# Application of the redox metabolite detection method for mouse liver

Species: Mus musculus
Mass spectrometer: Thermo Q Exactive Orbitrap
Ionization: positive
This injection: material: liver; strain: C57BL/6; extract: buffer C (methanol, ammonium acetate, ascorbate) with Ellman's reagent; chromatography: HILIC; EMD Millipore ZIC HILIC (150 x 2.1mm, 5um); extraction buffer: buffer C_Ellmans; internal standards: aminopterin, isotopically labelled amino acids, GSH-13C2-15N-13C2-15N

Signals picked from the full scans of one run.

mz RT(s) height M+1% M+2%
795.725 8 4.7e4 - -
185.013 8 4.5e4 - -
246.171 8 4.2e4 - -
533.388 11 4.1e4 - -
217.145 13 4.4e4 - -
233.175 13 4.0e4 - -
161.082 13 3.8e4 - -
143.040 14 5.3e4 - -
155.107 14 4.6e4 - -
102.055 14 4.0e4 - -
141.091 16 3.6e4 - -
280.105 16 3.1e4 - -
101.060 18 5.0e4 - -
766.691 18 4.6e4 - -
846.753 18 4.2e4 - -
164.093 18 3.9e4 - -
128.071 18 3.5e4 - -
161.092 19 4.1e4 - -
463.147 19 3.9e4 - -
252.923 21 4.3e4 - -
151.112 21 3.4e4 - -
224.044 22 3.6e4 - -
240.180 24 4.6e4 - -
256.264 24 3.5e4 - -
142.086 25 4.4e4 - -
248.114 25 4.0e4 - -
489.360 27 4.5e4 - -
155.107 27 4.4e4 - -
809.741 28 4.2e4 - -
252.123 28 4.0e4 - -
246.171 28 3.5e4 - -
172.097 30 4.5e4 - -
825.772 30 4.5e4 - -
449.294 30 4.3e4 - -
811.757 30 4.1e4 - -
190.050 31 5.4e4 - -
151.012 31 4.8e4 - -
236.059 31 4.5e4 - -
452.394 31 4.4e4 - -
270.315 31 4.1e4 - -
